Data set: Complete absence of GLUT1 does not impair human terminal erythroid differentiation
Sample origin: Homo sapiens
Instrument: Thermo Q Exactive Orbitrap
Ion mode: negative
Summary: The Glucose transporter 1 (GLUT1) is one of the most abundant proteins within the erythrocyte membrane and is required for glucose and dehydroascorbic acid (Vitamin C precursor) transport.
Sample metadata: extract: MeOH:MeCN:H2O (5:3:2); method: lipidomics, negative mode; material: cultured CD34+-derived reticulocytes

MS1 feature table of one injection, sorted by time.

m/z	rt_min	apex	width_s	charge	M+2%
313.239	2.30	9.6e4	3	-	-
568.982	2.30	8.8e4	3	-	-
481.238	2.30	8.6e4	2	-	-
161.913	2.30	6.0e4	52	-	-
726.421	2.30	3.2e4	3	-	-
822.441	2.30	3.2e4	2	-	-
493.260	2.30	3.1e4	2	-	-
536.336	2.30	2.8e4	2	-	-
227.107	2.30	2.4e4	38	-	-
1093.614	2.31	1.4e5	3	1	21
524.336	2.31	9.3e4	5	-	-
629.003	2.31	5.1e4	2	-	-
790.414	2.31	4.8e4	4	-	-
266.103	2.31	3.8e4	3	-	-
395.208	2.31	3.3e4	2	-	-
660.340	2.31	2.4e4	3	-	-
404.257	2.31	1.5e4	4	-	-
1028.158	2.31	1.5e4	6	-	-
255.219	2.31	1.5e4	20	-	-
1116.213	2.31	1.4e4	15	-	-
1159.168	2.31	1.3e4	4	-	-
1177.178	2.31	1.3e4	18	-	-
635.336	2.32	1.7e5	2	-	-
275.238	2.32	1.3e5	3	-	-
759.342	2.32	1.3e5	2	-	-
666.363	2.32	8.9e4	3	1	-
339.290	2.32	8.5e4	4	-	-
629.369	2.32	7.8e4	3	-	-
525.341	2.32	6.8e4	3	1	-
766.414	2.32	5.6e4	3	-	-
743.381	2.32	4.7e4	3	-	-
628.362	2.32	4.3e4	4	-	-
752.399	2.32	2.7e4	3	-	-
435.252	2.32	2.6e4	5	-	-
221.081	2.32	1.6e4	40	-	-
620.357	2.32	1.5e4	3	-	-
201.149	2.32	1.3e4	3	-	-
734.389	2.33	5.5e4	4	-	-
249.186	2.33	3.6e4	5	-	-
540.343	2.33	3.1e4	2	-	-
237.113	2.33	2.6e4	7	-	-
648.352	2.33	2.0e4	4	-	-
170.832	2.33	1.7e4	37	-	-
794.446	2.33	1.7e4	4	-	-
171.065	2.33	1.6e4	14	-	-
277.145	2.33	1.4e4	5	-	-
664.420	2.33	1.7e5	2	1	-
1279.998	2.33	8.1e4	2	-	-
740.436	2.33	7.0e4	2	1	-
708.410	2.33	5.2e4	3	-	-
243.953	2.33	3.8e4	55	-	-
393.265	2.33	3.4e4	2	-	-
720.445	2.33	3.1e4	4	-	-
682.357	2.33	3.0e4	3	-	-
889.565	2.33	2.1e4	10	-	-
141.052	2.33	1.2e4	5	-	-
319.231	2.34	1.5e5	4	1	-
696.374	2.34	1.0e5	4	1	-
386.328	2.34	5.6e4	2	-	-
535.304	2.34	4.3e4	6	-	-
712.368	2.34	3.7e4	3	-	-
447.312	2.34	3.6e4	3	-	-
353.306	2.34	2.0e4	2	-	-
755.438	2.35	5.0e4	2	-	-
457.365	2.35	4.8e4	3	-	-
694.357	2.35	4.2e4	3	-	-
726.384	2.35	3.5e4	3	-	-
724.405	2.35	3.4e4	5	-	-
215.128	2.35	1.5e4	3	-	-
444.406	2.36	1.1e5	4	1	-
251.202	2.36	5.6e4	6	-	-
785.410	2.36	4.1e4	3	-	-
722.388	2.36	2.8e4	4	-	-
661.347	2.36	2.4e4	5	-	-
762.420	2.36	2.1e4	5	-	-
734.460	2.36	1.8e4	3	-	-
146.024	2.36	1.6e4	6	-	-
710.389	2.37	1.8e5	3	1	9
678.363	2.37	1.3e5	3	1	-
353.216	2.37	9.0e4	2	-	-
670.395	2.37	7.4e4	3	-	-
484.364	2.37	5.8e4	3	-	-
606.341	2.37	4.4e4	4	-	-
392.257	2.37	3.8e4	13	-	-
311.259	2.37	2.8e4	20	-	-
231.135	2.37	1.8e4	3	-	-
437.208	2.37	1.7e4	24	-	-
239.201	2.38	1.9e5	4	1	-
557.321	2.38	1.9e5	3	1	-
640.265	2.38	1.4e5	3	-	-
669.401	2.38	1.3e5	2	-	-
638.369	2.38	1.2e5	5	1	-
736.441	2.38	9.1e4	4	1	-
530.302	2.38	7.4e4	3	-	-
301.166	2.38	6.3e4	3	-	-
559.258	2.38	6.3e4	3	-	-
622.372	2.38	6.3e4	4	-	-
723.390	2.38	3.5e4	3	-	-
409.236	2.38	3.2e4	3	-	-
688.383	2.38	2.6e4	3	-	-
277.127	2.38	2.1e4	3	-	-
219.175	2.38	2.0e4	3	-	-
636.388	2.38	1.4e5	3	1	-
847.394	2.38	9.2e4	3	1	-
771.444	2.38	7.4e4	3	1	-
738.420	2.38	5.5e4	4	-	-
369.301	2.38	5.2e4	3	-	-
720.408	2.38	3.9e4	7	-	-
704.379	2.38	2.9e4	6	-	-
270.252	2.38	2.6e4	15	-	-
876.147	2.38	2.0e4	26	-	-
479.283	2.40	1.9e5	3	-	-
568.326	2.40	1.8e5	3	-	-
624.351	2.40	1.8e5	3	1	-
538.315	2.40	1.6e5	2	-	-
502.294	2.40	1.4e5	5	1	-
475.321	2.40	1.1e5	3	-	-
552.331	2.40	9.7e4	3	-	-
697.357	2.40	9.0e4	4	-	-
668.378	2.40	6.0e4	3	-	-
546.282	2.40	5.7e4	2	-	-
706.393	2.40	5.0e4	5	-	-
479.338	2.40	3.9e4	3	-	-
585.364	2.40	3.3e4	8	-	-
397.223	2.40	3.2e4	3	-	-
646.373	2.40	2.2e4	8	-	-
594.123	2.40	1.9e4	6	-	-
680.378	2.41	9.8e4	4	-	-
358.239	2.41	7.7e4	2	-	-
200.858	2.41	7.6e4	51	-	-
666.399	2.41	6.3e4	6	-	-
710.425	2.41	4.4e4	5	-	-
748.440	2.41	3.7e4	7	-	-
532.302	2.41	2.8e4	4	-	-
333.246	2.41	2.5e4	4	-	-
732.445	2.41	1.6e4	4	-	-
489.260	2.42	1.5e5	2	-	-
309.205	2.42	8.0e4	3	-	-
317.179	2.42	5.4e4	2	-	-
596.358	2.42	5.4e4	5	-	-
416.248	2.42	4.3e4	4	-	-
780.467	2.42	3.2e4	5	-	-
567.350	2.42	3.1e4	4	-	-
632.357	2.42	2.7e4	11	-	-
139.006	2.42	1.5e4	4	-	-
726.457	2.44	1.5e5	3	1	-
736.420	2.44	1.3e5	2	-	-
718.394	2.44	6.3e4	7	1	-
634.373	2.44	6.2e4	6	1	-
564.331	2.44	5.8e4	4	-	-
764.471	2.44	2.9e4	6	-	-
193.098	2.44	2.1e4	8	-	-
419.280	2.45	1.4e5	3	1	-
630.378	2.45	1.3e5	4	1	-
648.352	2.45	9.4e4	3	-	-
680.414	2.45	8.8e4	4	1	-
664.383	2.45	7.9e4	6	-	-
696.410	2.45	6.7e4	3	-	-
662.367	2.45	6.7e4	6	1	-
221.154	2.45	6.2e4	5	-	-
511.304	2.45	6.1e4	3	-	-
706.420	2.45	5.1e4	2	-	-
443.302	2.45	4.2e4	8	-	-
258.901	2.45	3.0e4	21	-	-
620.357	2.45	3.0e4	5	-	-
301.145	2.45	2.8e4	61	-	-
738.455	2.45	1.9e4	6	-	-
599.380	2.45	1.8e4	3	-	-
299.027	2.45	1.8e4	5	-	-
724.441	2.45	6.1e4	2	-	-
725.389	2.45	5.7e4	3	1	-
236.105	2.45	4.8e4	4	-	-
241.056	2.45	3.4e4	4	-	-
202.029	2.45	2.2e4	6	-	-
576.331	2.46	1.8e5	4	1	-
714.470	2.46	1.1e5	3	-	-
225.025	2.46	9.3e4	3	-	-
664.419	2.46	8.6e4	3	1	-
651.475	2.46	6.8e4	2	-	-
506.289	2.46	5.2e4	3	-	-
664.347	2.46	5.2e4	3	-	-
811.457	2.46	5.1e4	3	1	-
240.058	2.46	4.7e4	4	-	-
694.394	2.46	3.9e4	3	-	-
412.343	2.46	3.8e4	4	-	-
249.186	2.46	2.9e4	2	-	-
265.217	2.46	2.7e4	3	-	-
224.031	2.46	2.4e4	3	-	-
848.397	2.46	2.3e4	2	-	-
560.298	2.46	2.2e4	3	-	-
1121.645	2.47	2.1e5	3	1	35
519.227	2.47	1.7e5	2	1	-
619.189	2.47	1.6e5	3	1	-
624.389	2.47	7.5e4	3	-	-
466.330	2.47	6.3e4	2	-	-
662.404	2.47	4.4e4	6	-	-
464.314	2.47	3.6e4	3	-	-
325.275	2.47	3.0e4	11	-	-
685.396	2.47	2.4e4	3	-	-
764.435	2.47	2.3e4	4	-	-
590.347	2.47	1.9e4	4	-	-
126.055	2.47	1.6e4	3	-	-
773.485	2.48	2.0e5	3	-	-
831.400	2.48	1.7e5	2	1	-
437.268	2.48	1.3e5	3	-	-
556.304	2.48	1.1e5	3	-	-
755.450	2.48	1.1e5	3	1	-
347.154	2.48	6.0e4	4	-	-
707.394	2.48	5.5e4	3	-	-
493.353	2.48	4.1e4	6	-	-
552.331	2.48	3.8e4	2	-	-
674.369	2.48	3.1e4	4	-	-
433.332	2.48	3.0e4	5	-	-
665.387	2.48	3.0e4	5	-	-
634.409	2.48	1.8e4	5	-	-
660.388	2.48	1.8e4	6	-	-
744.409	2.48	1.4e4	4	-	-
447.064	2.49	1.6e5	3	1	19
494.325	2.49	1.0e5	4	1	-
566.347	2.49	1.0e5	3	-	-
694.430	2.49	8.7e4	4	1	-
225.007	2.49	7.8e4	3	-	-
822.551	2.49	3.7e4	3	-	-
509.327	2.49	3.2e4	2	-	-
592.326	2.49	3.2e4	2	-	-
673.395	2.49	3.0e4	2	-	-
637.392	2.49	2.3e4	2	-	-
613.395	2.49	2.3e4	4	-	-
686.402	2.49	1.8e4	6	-	-
128.034	2.49	1.7e4	5	-	-
150.055	2.49	1.6e4	6	-	-
246.895	2.49	1.6e4	5	-	-
285.207	2.49	1.4e4	5	-	-
457.317	2.50	1.4e5	3	-	-
327.254	2.50	7.9e4	3	-	-
536.336	2.50	4.2e4	2	-	-
383.317	2.50	3.6e4	2	-	-
778.452	2.50	3.3e4	3	-	-
521.328	2.50	3.3e4	2	-	-
678.435	2.50	1.6e5	3	1	-
638.404	2.50	1.3e5	2	1	-
419.257	2.50	1.0e5	2	-	-
397.224	2.50	6.1e4	2	-	-
746.425	2.50	3.5e4	7	-	-
335.221	2.50	2.9e4	3	-	-
675.410	2.50	2.9e4	2	-	-
688.384	2.50	2.5e4	5	-	-
212.104	2.50	1.9e4	10	-	-
211.946	2.50	1.8e4	6	-	-
168.066	2.50	1.7e4	5	-	-
201.858	2.50	1.6e4	2	-	-
438.299	2.51	2.0e5	3	1	-
481.300	2.51	8.6e4	3	1	-
534.320	2.51	8.2e4	3	-	-
306.135	2.51	7.3e4	3	-	-
890.505	2.51	4.2e4	9	1	-
627.354	2.51	4.0e4	2	-	-
602.347	2.51	3.5e4	6	-	-
550.352	2.51	3.4e4	3	-	-
679.403	2.51	2.5e4	8	-	-
906.500	2.51	2.5e4	4	-	-
197.906	2.51	2.4e4	9	-	-
225.926	2.51	2.0e4	6	-	-
792.467	2.51	1.8e4	4	-	-
543.297	2.52	1.5e5	2	1	-
466.294	2.52	9.4e4	2	-	-
190.859	2.52	7.8e4	38	-	-
492.345	2.52	6.0e4	2	-	-
501.366	2.52	4.4e4	2	-	-
146.862	2.52	4.0e4	32	-	-
700.383	2.52	3.8e4	3	-	-
648.388	2.52	3.4e4	8	-	-
853.565	2.52	2.9e4	3	-	-
788.471	2.52	2.1e4	4	-	-
760.441	2.52	1.7e4	2	-	-
143.990	2.52	1.7e4	8	-	-
139.006	2.52	1.6e4	3	-	-
594.378	2.53	1.9e5	3	1	-
592.362	2.53	1.4e5	3	1	-
604.362	2.53	7.8e4	4	1	-
690.399	2.53	6.1e4	4	-	-
327.182	2.53	4.9e4	2	-	-
752.436	2.53	4.4e4	2	-	-
720.446	2.53	3.8e4	7	-	-
548.336	2.53	3.7e4	3	-	-
506.247	2.53	1.9e4	3	-	-
795.462	2.53	1.6e5	3	1	-
325.079	2.53	1.0e5	3	-	-
504.310	2.53	7.1e4	3	-	-
144.865	2.53	5.3e4	38	-	-
554.325	2.53	4.1e4	4	-	-
758.426	2.53	3.9e4	4	-	-
780.469	2.53	3.6e4	2	-	-
766.488	2.53	3.3e4	7	-	-
389.270	2.53	3.3e4	3	-	-
406.273	2.53	3.2e4	19	-	-
306.201	2.53	3.2e4	22	-	-
820.498	2.53	2.8e4	4	-	-
844.535	2.53	2.2e4	3	-	-
665.355	2.53	2.1e4	2	-	-
209.154	2.53	1.7e4	3	-	-
325.286	2.54	1.7e5	2	-	-
669.401	2.54	1.7e5	2	1	-
388.282	2.54	1.4e5	3	-	-
477.265	2.54	1.3e5	2	-	-
732.397	2.54	1.1e5	2	1	-
564.367	2.54	1.1e5	5	-	-
560.334	2.54	8.6e4	7	-	-
552.367	2.54	8.2e4	4	1	-
704.415	2.54	8.1e4	4	-	-
652.384	2.54	5.5e4	3	-	-
537.359	2.54	5.1e4	2	-	-
463.285	2.54	4.3e4	3	-	-
724.476	2.54	3.4e4	3	-	-
892.519	2.54	3.2e4	6	-	-
212.129	2.54	2.6e4	27	-	-
464.315	2.55	2.0e5	3	-	-
524.351	2.55	1.4e5	5	1	-
836.566	2.55	1.3e5	4	1	-
221.154	2.55	7.4e4	4	-	-
554.383	2.55	4.9e4	4	-	-
702.399	2.55	4.2e4	3	-	-
764.472	2.55	4.0e4	5	-	-
341.306	2.55	3.7e4	3	-	-
507.368	2.55	3.4e4	4	-	-
411.348	2.55	2.6e4	7	-	-
562.352	2.56	1.8e5	4	1	-
620.394	2.56	7.4e4	5	1	-
220.146	2.56	5.4e4	7	-	-
618.378	2.56	5.4e4	7	-	-
628.362	2.56	5.1e4	3	-	-
323.220	2.56	4.7e4	3	-	-
471.333	2.56	4.2e4	8	-	-
706.429	2.56	3.4e4	12	-	-
967.540	2.56	3.0e4	7	-	-
920.550	2.56	2.1e4	5	-	-
433.332	2.58	1.8e5	3	1	-
606.378	2.58	1.8e5	3	1	-
790.439	2.58	1.7e5	3	-	-
908.587	2.58	1.6e5	6	1	-
361.236	2.58	1.4e5	3	-	-
381.337	2.58	1.2e5	5	-	-
478.294	2.58	7.8e4	3	-	-
575.340	2.58	6.3e4	4	-	-
734.461	2.58	5.5e4	7	-	-
725.426	2.58	5.1e4	4	-	-
953.562	2.58	4.3e4	4	-	-
219.175	2.58	4.1e4	15	-	-
674.402	2.58	3.6e4	16	-	-
922.567	2.58	3.4e4	8	-	-
431.316	2.59	1.4e5	3	-	-
712.442	2.59	1.3e5	3	-	-
680.415	2.59	1.0e5	4	-	-
666.399	2.59	8.8e4	3	-	-
852.561	2.59	7.3e4	3	-	-
622.410	2.59	6.5e4	4	-	-
365.219	2.59	6.5e4	22	-	-
624.390	2.59	4.8e4	3	-	-
862.544	2.59	4.5e4	13	-	-
672.423	2.59	3.8e4	6	-	-
223.145	2.59	3.6e4	32	-	-
187.133	2.59	2.8e4	6	-	-
730.430	2.59	2.5e4	9	-	-
759.338	2.60	1.0e5	2	-	-
906.571	2.60	9.8e4	10	1	-
588.367	2.60	8.8e4	4	-	-
371.066	2.60	8.7e4	5	-	-
437.267	2.60	8.7e4	3	-	-
565.364	2.60	8.0e4	2	-	-
904.556	2.60	6.1e4	9	1	-
632.394	2.60	6.0e4	6	-	-
902.540	2.60	5.1e4	5	-	-
948.581	2.60	4.8e4	7	-	-
872.493	2.60	4.4e4	5	1	-
688.416	2.60	4.3e4	4	-	-
949.529	2.60	4.0e4	6	-	-
694.431	2.60	3.7e4	3	-	-
870.550	2.60	3.0e4	7	-	-
900.525	2.60	2.7e4	6	-	-
876.561	2.60	2.5e4	7	-	-
288.995	2.60	2.0e4	4	-	-
596.356	2.62	1.9e5	4	-	-
745.453	2.62	1.6e5	2	1	-
874.508	2.62	1.6e5	5	1	-
716.402	2.62	1.3e5	4	1	-
876.523	2.62	1.0e5	9	1	-
485.347	2.62	8.1e4	4	-	-
590.382	2.62	7.3e4	6	-	-
818.483	2.62	4.9e4	7	-	-
751.407	2.62	4.7e4	3	-	-
450.299	2.62	4.6e4	5	-	-
878.575	2.62	4.4e4	15	-	-
951.545	2.62	4.3e4	7	-	-
732.445	2.62	3.8e4	7	-	-
171.065	2.62	2.6e4	5	-	-
183.004	2.62	2.4e4	49	-	-
248.173	2.62	2.4e4	6	-	-
215.128	2.62	2.2e4	14	-	-
754.488	2.63	1.2e5	5	-	-
591.384	2.63	5.9e4	3	-	-
